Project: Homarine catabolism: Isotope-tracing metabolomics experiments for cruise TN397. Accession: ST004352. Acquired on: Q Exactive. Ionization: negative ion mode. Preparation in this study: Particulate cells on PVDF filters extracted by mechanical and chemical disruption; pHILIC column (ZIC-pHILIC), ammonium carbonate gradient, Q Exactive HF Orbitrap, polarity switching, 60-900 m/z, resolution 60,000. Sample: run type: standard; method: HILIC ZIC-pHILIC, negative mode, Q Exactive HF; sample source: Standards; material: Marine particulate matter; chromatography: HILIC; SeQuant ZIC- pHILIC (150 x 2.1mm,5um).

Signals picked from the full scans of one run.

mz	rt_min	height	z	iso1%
180.041	21.53	4.4e4	-	-
250.923	21.53	4.3e4	-	-
228.070	21.53	4.3e4	-	-
143.071	21.53	4.2e4	-	-
125.035	21.54	3.9e5	-	-
111.019	21.54	3.3e5	-	-
138.066	21.54	3.2e5	-	-
100.039	21.54	1.8e5	-	-
108.056	21.54	1.6e5	-	-
188.057	21.54	1.3e5	-	-
68.024	21.54	8.2e4	-	-
168.041	21.54	6.8e4	-	-
178.073	21.54	6.6e4	-	-
99.055	21.54	6.1e4	-	-
102.019	21.54	6.1e4	-	-
126.019	21.54	5.8e4	-	-
229.084	21.54	4.8e4	-	-
146.046	21.54	4.7e4	-	-
249.971	21.54	4.5e4	-	-
89.013	21.56	2.5e5	-	-
146.072	21.56	1.8e5	-	-
100.003	21.56	1.4e5	-	-
119.061	21.56	1.2e5	-	-
69.016	21.56	9.0e4	-	-
117.020	21.56	8.4e4	-	-
61.009	21.56	8.1e4	-	-
155.036	21.56	7.7e4	-	-
213.089	21.56	7.1e4	-	-
225.089	21.56	6.8e4	-	-
181.073	21.56	5.5e4	-	-
188.094	21.56	5.4e4	-	-
206.068	21.56	5.0e4	-	-
119.048	21.56	4.9e4	-	-
205.160	21.56	4.9e4	-	-
134.054	21.56	4.1e4	-	-
144.020	21.56	3.8e4	-	-
158.072	21.57	7.2e4	-	-
91.039	21.57	6.2e4	-	-
160.070	21.57	3.7e4	-	-
158.047	21.59	1.4e5	-	-
131.044	21.59	5.1e4	-	-
192.077	21.59	4.7e4	-	-
114.055	21.60	5.2e4	-	-
227.077	21.60	4.5e4	-	-
164.057	21.60	3.7e4	-	-
230.105	21.62	6.4e4	-	-
208.950	21.62	6.0e4	-	-
256.947	21.62	4.1e4	-	-
184.062	21.63	1.4e5	-	-
142.040	21.63	1.1e5	-	-
96.032	21.63	6.4e4	-	-
207.953	21.63	6.0e4	-	-
170.047	21.63	5.0e4	-	-
199.074	21.63	4.8e4	-	-
194.057	21.63	4.7e4	-	-
164.065	21.63	4.6e4	-	-
106.016	21.63	4.2e4	-	-
171.139	21.65	5.1e4	-	-
156.942	21.65	4.9e4	-	-
167.046	21.65	4.1e4	-	-
61.001	21.67	2.8e5	-	-
272.925	21.67	4.4e4	-	-
82.960	21.68	5.9e4	-	-
227.058	21.68	5.4e4	-	-
263.912	21.71	4.8e4	-	-
228.070	21.71	4.4e4	-	-
189.042	21.71	4.4e4	-	-
163.051	21.74	5.7e4	-	-
178.073	21.74	5.0e4	-	-
211.074	21.74	4.9e4	-	-
149.083	21.74	4.0e4	-	-
129.045	21.74	3.8e4	-	-
156.041	21.74	3.8e4	-	-
207.089	21.76	5.0e4	-	-
93.000	21.76	4.6e4	-	-
122.071	21.79	7.1e4	-	-
103.029	21.79	4.8e4	-	-
174.042	21.83	5.8e4	-	-
148.070	21.83	4.1e4	-	-
145.040	21.83	3.8e4	-	-
135.944	21.85	3.0e5	-	-
137.071	21.85	4.6e4	-	-
153.066	21.85	4.4e4	-	-
164.939	21.85	3.9e4	-	-
125.071	21.87	6.6e4	-	-
124.059	21.87	3.9e4	-	-
237.090	21.87	3.8e4	-	-
226.074	21.88	5.2e4	-	-
69.016	21.88	5.1e4	-	-
163.070	21.88	4.2e4	-	-
110.037	21.90	3.9e4	-	-
185.046	21.91	7.1e4	-	-
192.078	21.91	5.7e4	-	-
144.020	21.91	5.5e4	-	-
112.985	21.91	4.8e4	-	-
132.039	21.93	6.2e4	-	-
206.068	21.93	4.0e4	-	-
96.959	21.96	2.4e5	-	-
135.067	21.96	1.1e5	-	-
156.041	21.96	8.0e4	-	-
